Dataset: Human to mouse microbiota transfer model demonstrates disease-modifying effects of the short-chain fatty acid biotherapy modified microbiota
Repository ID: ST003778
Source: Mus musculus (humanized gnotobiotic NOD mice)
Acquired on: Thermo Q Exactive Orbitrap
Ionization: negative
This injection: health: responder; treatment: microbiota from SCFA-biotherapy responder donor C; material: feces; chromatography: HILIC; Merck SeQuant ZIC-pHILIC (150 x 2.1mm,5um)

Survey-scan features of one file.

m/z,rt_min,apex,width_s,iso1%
277.201,3.70,3.5e6,19,-
311.187,3.70,3.4e6,9,-
322.117,3.70,2.8e6,5,-
323.124,3.72,9.4e6,19,-
382.168,3.72,5.1e6,21,-
507.313,3.72,3.7e6,20,-
502.176,3.72,3.6e6,14,-
380.153,3.73,1.1e7,22,-
281.131,3.73,7.2e6,11,-
488.275,3.73,6.7e6,20,-
583.277,3.73,5.2e6,15,-
327.253,3.73,3.1e6,8,-
315.255,3.75,1.5e7,15,20
171.139,3.75,4.5e6,13,-
289.630,3.75,4.3e6,31,-
255.133,3.76,4.2e6,14,-
247.163,3.76,3.4e6,8,-
394.133,3.78,6.0e6,13,-
373.238,3.78,4.1e6,14,-
469.256,3.78,3.5e6,8,-
312.228,3.78,3.2e6,12,-
279.172,3.79,6.8e6,10,-
305.176,3.79,4.4e6,21,-
408.148,3.79,4.2e6,17,-
281.274,3.79,3.9e6,12,-
433.332,3.79,3.7e6,36,-
483.312,3.81,8.5e6,41,-
394.226,3.82,3.0e6,20,-
496.271,3.84,1.2e7,31,-
532.302,3.84,5.5e6,24,-
323.626,3.84,3.5e6,30,-
393.156,3.84,3.1e6,4,-
320.228,3.85,4.6e6,28,-
157.123,3.87,1.3e7,15,-
571.287,3.87,5.7e6,14,-
531.300,3.88,1.6e7,25,-
322.244,3.88,5.3e6,19,-
293.176,3.88,3.2e6,35,-
412.180,3.90,6.4e6,18,-
554.316,3.90,5.3e6,35,-
359.189,3.90,5.3e6,38,-
498.289,3.91,2.3e7,48,39
482.252,3.91,8.0e6,33,-
281.290,3.93,3.0e6,8,-
375.290,3.94,3.6e6,29,-
486.330,3.94,3.5e6,53,-
279.183,3.97,6.7e6,14,-
557.330,3.97,3.5e6,50,-
469.256,3.97,3.1e6,7,-
281.307,3.97,3.0e6,8,-
219.175,3.97,3.0e6,23,-
566.285,3.97,3.0e6,29,-
485.326,3.99,8.8e6,60,-
476.278,3.99,4.7e6,20,-
477.305,3.99,3.3e6,18,-
270.252,3.99,3.2e6,33,-
281.198,3.99,3.1e6,14,-
179.091,4.00,6.6e6,25,36
290.136,4.03,3.3e7,52,12
389.269,4.03,6.8e6,26,-
287.223,4.03,5.8e6,24,-
155.108,4.05,8.8e6,25,23
556.327,4.05,8.7e6,45,-
279.191,4.05,7.4e6,5,-
281.300,4.05,3.1e6,6,-
580.325,4.06,5.1e6,44,-
471.347,4.06,4.4e6,57,-
375.184,4.06,3.5e6,41,-
282.138,4.08,4.0e7,51,43
581.279,4.08,3.3e6,52,-
410.164,4.08,3.2e6,27,-
582.340,4.08,3.2e6,37,-
329.233,4.09,1.2e7,22,-
452.278,4.11,3.4e7,46,-
353.269,4.15,7.7e6,75,-
281.197,4.15,3.1e6,9,-
331.248,4.18,7.9e6,18,-
562.491,4.18,3.1e6,18,-
478.293,4.20,3.0e6,44,-
275.202,4.20,2.9e6,27,-
512.268,4.21,2.3e7,50,-
403.270,4.21,6.7e6,22,-
255.261,4.21,3.2e6,7,-
330.235,4.23,3.0e6,15,-
425.251,4.23,2.9e6,34,-
290.637,4.24,1.3e7,46,-
453.282,4.24,7.8e6,42,-
565.282,4.24,6.4e6,50,-
438.262,4.26,4.3e7,39,-
649.345,4.26,4.8e6,29,-
532.302,4.26,3.5e6,30,-
593.333,4.27,4.2e6,34,-
235.170,4.29,3.3e6,23,-
351.160,4.36,2.9e6,6,-
373.259,4.38,3.5e6,45,-
449.327,4.38,3.0e6,23,-
488.346,4.40,1.2e7,37,-
313.108,4.40,4.3e6,33,-
296.164,4.41,1.2e7,32,-
439.265,4.41,1.1e7,35,24
503.336,4.44,6.8e6,44,-
457.368,4.46,3.5e7,61,-
295.657,4.46,4.6e6,31,-
279.259,4.46,3.8e6,6,-
375.291,4.46,3.4e6,14,-
279.283,4.47,7.0e6,6,-
279.173,4.47,4.2e6,4,-
424.247,4.49,1.1e7,32,-
296.665,4.49,4.3e6,32,-
316.633,4.49,3.7e6,52,-
514.363,4.49,3.5e6,22,-
339.156,4.50,1.2e7,49,-
591.318,4.50,3.6e6,29,-
490.362,4.50,3.5e6,13,-
295.155,4.52,9.3e6,31,-
211.134,4.52,6.7e6,8,-
294.148,4.52,3.3e6,33,-
267.134,4.52,3.2e6,14,-
393.228,4.52,3.1e6,52,-
487.342,4.53,2.9e7,40,-
297.113,4.53,5.3e6,50,-
458.372,4.55,1.2e7,54,-
514.284,4.56,5.1e8,31,-
516.285,4.56,4.1e7,30,-
473.363,4.56,1.9e7,42,37
405.264,4.56,1.5e7,40,31
513.271,4.56,7.2e6,46,-
941.510,4.56,6.1e6,17,66
195.086,4.56,3.0e6,17,-
489.356,4.58,7.5e6,23,-
517.319,4.58,5.2e6,44,-
251.056,4.58,4.9e6,9,-
287.612,4.58,2.9e6,12,-
182.046,4.59,5.6e6,7,-
391.285,4.61,3.3e7,33,29
517.284,4.61,8.8e6,29,-
229.156,4.61,7.0e6,9,-
515.287,4.62,1.5e8,30,-
112.986,4.62,4.1e6,5,-
143.108,4.62,3.3e6,45,-
239.056,4.64,3.7e6,7,-
277.156,4.65,4.0e6,42,-
227.129,4.67,5.8e6,8,-
211.134,4.67,5.8e6,6,-
195.086,4.67,5.1e6,5,-
341.196,4.67,4.2e6,6,-
225.113,4.67,3.8e6,9,-
347.244,4.67,3.6e6,9,-
380.175,4.67,3.2e6,9,-
325.202,4.67,3.1e6,22,-
385.223,4.67,3.0e6,10,-
465.323,4.67,2.9e6,5,-
183.103,4.67,2.9e6,14,-
567.299,4.68,8.5e7,7,35
343.212,4.68,5.2e7,6,18
249.150,4.68,3.0e7,5,29
345.229,4.68,2.0e7,7,23
196.094,4.68,1.9e7,6,25
291.144,4.68,1.5e7,11,33
327.217,4.68,1.2e7,11,21
637.309,4.68,1.1e7,6,41
288.619,4.68,1.1e7,6,-
164.113,4.68,8.2e6,5,-
210.126,4.68,7.6e6,5,-
263.130,4.68,7.3e6,5,-
235.118,4.68,7.2e6,7,37
359.208,4.68,6.7e6,6,32
186.081,4.68,6.5e6,5,-
499.304,4.68,6.3e6,23,49
187.089,4.68,6.0e6,6,-
300.141,4.68,5.5e6,5,-
273.171,4.68,5.1e6,7,-
528.263,4.68,5.0e6,11,-
275.114,4.68,5.0e6,5,-
409.223,4.68,4.9e6,18,-
163.105,4.68,4.9e6,4,-
411.239,4.68,4.6e6,6,-
409.191,4.68,4.5e6,7,-
619.298,4.68,4.3e6,11,62
547.277,4.68,4.1e6,5,-
387.239,4.68,4.1e6,5,-
349.141,4.68,3.9e6,5,-
330.203,4.68,3.8e6,11,-
317.641,4.68,3.7e6,8,-
407.207,4.68,3.4e6,12,-
487.290,4.68,3.4e6,8,-
458.275,4.68,3.2e6,4,-
233.117,4.68,3.2e6,4,-
255.160,4.68,3.0e6,11,-
264.139,4.68,2.9e6,10,-
283.146,4.70,5.4e8,8,35
250.158,4.70,3.2e7,7,38
295.609,4.70,2.2e7,7,33
501.322,4.70,1.8e7,62,37
257.148,4.70,1.2e7,7,37
393.195,4.70,1.0e7,6,34
204.091,4.70,8.2e6,5,25
263.628,4.70,7.1e6,6,-
234.110,4.70,4.6e6,6,-
427.234,4.70,4.4e6,7,-
373.169,4.70,4.4e6,6,-
391.180,4.70,4.2e6,11,-
242.107,4.70,3.9e6,7,-
293.133,4.70,3.6e6,5,-
210.628,4.70,3.6e6,4,-
543.244,4.70,3.5e6,5,-
304.117,4.70,3.3e6,15,55
323.659,4.70,2.8e6,5,-
172.111,4.71,1.3e7,6,23
273.135,4.71,6.7e6,7,35
301.202,4.71,4.1e6,9,-
194.078,4.71,3.4e6,8,-
389.164,4.71,2.9e6,8,-
150.097,4.73,4.3e6,6,-
243.171,4.85,1.2e7,8,17
425.291,4.85,3.8e6,6,-
407.280,4.86,4.1e8,7,26
171.103,4.86,1.9e7,5,-
530.279,4.86,1.7e7,6,26
305.125,4.86,1.6e7,6,27
238.108,4.86,8.7e6,7,-
239.129,4.86,4.8e6,5,-
267.160,4.86,4.6e6,7,18
347.244,4.86,4.1e6,6,-
275.114,4.86,4.0e6,6,-
379.212,4.86,3.9e6,6,-
465.324,4.86,3.7e6,5,-
195.086,4.86,3.3e6,6,-
261.127,4.86,3.2e6,6,-
272.093,4.86,2.9e6,7,-
343.213,4.88,5.5e7,5,20
295.609,4.88,4.1e7,5,26
345.228,4.88,2.4e7,5,26
172.111,4.88,2.0e7,5,18
637.309,4.88,1.1e7,5,36
359.207,4.88,1.1e7,6,19
243.115,4.88,9.9e6,8,24
211.134,4.88,9.1e6,5,-
242.107,4.88,8.4e6,5,20
194.078,4.88,8.2e6,5,19
150.097,4.88,7.1e6,5,-
225.113,4.88,7.1e6,6,-
273.171,4.88,6.9e6,5,-
423.275,4.88,6.9e6,7,26
203.129,4.88,6.8e6,6,-
301.202,4.88,6.5e6,5,-
349.141,4.88,6.1e6,7,-
330.203,4.88,5.9e6,5,25
273.135,4.88,5.3e6,5,36
427.234,4.88,5.1e6,5,-
300.193,4.88,4.9e6,6,-
554.283,4.88,4.7e6,7,-
255.160,4.88,4.3e6,5,-
263.628,4.88,4.0e6,5,-
389.164,4.88,3.9e6,5,-
341.196,4.88,3.8e6,6,-
257.176,4.88,3.4e6,3,-
540.256,4.88,3.2e6,5,-
271.155,4.88,3.0e6,8,-
547.277,4.88,3.0e6,6,-
393.166,4.88,2.9e6,10,-
450.224,4.88,2.9e6,6,-
296.617,4.89,1.3e8,7,32
229.156,4.89,1.0e7,8,13
258.155,4.89,5.6e6,6,42
295.130,4.89,5.2e6,10,14
324.157,4.89,3.8e6,8,28
224.609,4.89,3.2e6,5,-
298.141,4.89,3.1e6,13,-
297.616,4.91,1.6e7,7,34
594.241,4.91,1.1e7,12,33
232.114,4.91,3.2e6,7,-
319.074,4.91,3.1e6,17,47
361.223,4.92,8.5e6,8,21
353.172,4.92,3.0e6,17,23
257.139,4.98,4.7e6,19,-
251.056,5.00,8.6e6,18,14
256.065,5.00,2.9e6,16,-
182.046,5.03,1.0e7,39,11
236.056,5.09,3.7e6,25,-
131.071,5.14,3.0e6,39,-
285.171,5.15,3.3e7,23,17
229.144,5.30,6.2e6,28,-
239.056,5.36,2.9e6,88,-
227.129,5.48,9.3e6,56,-
112.986,5.50,5.4e6,77,-
101.061,5.65,3.5e6,69,9
269.045,6.04,1.1e8,107,17
131.071,6.56,3.4e6,5,6
253.050,6.58,6.4e7,77,17
269.066,6.61,1.1e7,34,13
87.045,7.19,4.2e6,14,-
106.041,7.26,1.6e7,4,-
87.045,7.37,4.8e6,7,-
293.176,7.51,3.0e6,46,24
87.045,7.52,4.9e6,8,-
114.936,7.55,3.0e6,10,-
179.035,7.57,8.3e6,9,-
317.641,7.57,3.7e6,8,-
171.103,7.57,3.4e6,14,-
283.146,7.58,2.5e8,6,32
567.299,7.58,3.7e7,5,35
304.116,7.58,7.8e6,7,-
513.329,7.58,7.3e6,7,-
249.150,7.58,5.5e6,10,43
941.510,7.58,4.9e6,6,45
253.051,7.60,1.5e8,10,17
305.125,7.60,1.0e8,5,32
306.124,7.60,1.2e7,5,28
288.620,7.60,1.2e7,5,24
225.161,7.60,9.6e6,6,-
291.144,7.60,9.3e6,10,34
451.328,7.60,8.1e6,9,31
290.136,7.60,7.9e6,12,39
237.040,7.60,6.3e6,7,-
235.118,7.60,4.4e6,8,31
237.124,7.60,4.2e6,6,-
317.139,7.60,4.0e6,7,-
202.018,7.60,3.9e6,9,-
282.640,7.60,3.8e6,12,-
739.495,7.60,3.4e6,10,-
677.496,7.60,3.2e6,8,-
250.158,7.61,1.3e7,9,38
487.342,7.61,1.3e7,10,34
592.225,7.61,3.3e6,8,-
392.289,7.61,3.1e6,11,-
517.283,7.61,2.9e6,11,-
296.617,7.63,1.0e9,5,30
295.609,7.63,1.1e8,7,28
594.241,7.63,3.3e7,8,28
319.074,7.63,1.4e7,9,28
304.069,7.63,1.0e7,7,30
311.104,7.63,6.9e6,7,-
423.645,7.63,6.1e6,5,-
225.077,7.63,4.9e6,8,-
294.601,7.63,4.7e6,3,-
323.077,7.63,4.4e6,9,-
393.082,7.63,4.1e6,6,-
343.082,7.63,4.0e6,7,-
280.082,7.63,3.5e6,8,-
325.092,7.63,3.5e6,8,-
609.145,7.63,3.3e6,30,-
290.104,7.63,3.1e6,7,-
263.070,7.63,3.0e6,8,-
232.028,7.64,1.1e8,6,8
297.616,7.64,1.1e8,5,31
315.124,7.64,6.2e7,7,20
282.062,7.64,9.1e6,8,26
288.088,7.64,9.0e6,7,23
405.265,7.64,6.2e6,9,-
272.060,7.64,6.1e6,6,-
166.051,7.64,5.6e6,9,-
273.062,7.64,4.7e6,8,-
194.048,7.64,3.7e6,8,-
257.148,7.64,3.0e6,9,-
395.097,7.64,3.0e6,7,-
265.145,7.64,2.9e6,7,-
417.661,7.64,2.9e6,4,-
407.280,7.66,2.0e8,9,29
514.284,7.66,2.0e8,12,32
269.067,7.66,1.2e8,6,13
125.036,7.66,8.6e7,5,5
121.041,7.66,4.7e7,5,-
329.103,7.66,4.0e7,8,19
438.262,7.66,3.5e7,5,20
303.123,7.66,2.3e7,6,16
452.278,7.66,2.2e7,6,30
239.056,7.66,2.0e7,6,15
282.138,7.66,1.1e7,11,-
113.036,7.66,1.1e7,5,-
391.285,7.66,9.7e6,13,-
424.247,7.66,8.6e6,5,24
231.135,7.66,7.5e6,9,-
501.322,7.66,7.3e6,9,32
251.056,7.66,6.7e6,10,-
310.093,7.66,6.6e6,7,-
229.156,7.66,5.5e6,5,-
268.083,7.66,5.1e6,7,-
167.071,7.66,4.7e6,5,-
301.120,7.66,4.0e6,5,-
221.046,7.66,4.0e6,8,-
512.269,7.66,3.9e6,15,36
270.098,7.66,3.7e6,8,-
234.077,7.66,3.6e6,6,-
295.156,7.66,3.5e6,7,-
227.140,7.66,3.4e6,6,-
135.045,7.66,3.4e6,5,-
308.077,7.66,3.2e6,8,-
393.194,7.66,3.1e6,9,-
543.245,7.66,2.9e6,5,-
285.171,7.67,6.3e7,6,18
201.124,7.67,3.1e7,7,13
101.061,7.67,2.6e7,5,-
241.083,7.67,2.4e7,5,10
530.279,7.67,1.8e7,8,32
343.213,7.67,1.5e7,8,21
264.088,7.67,1.3e7,7,-
345.228,7.67,9.1e6,6,17
307.071,7.67,9.1e6,7,-
361.223,7.67,8.3e6,6,-
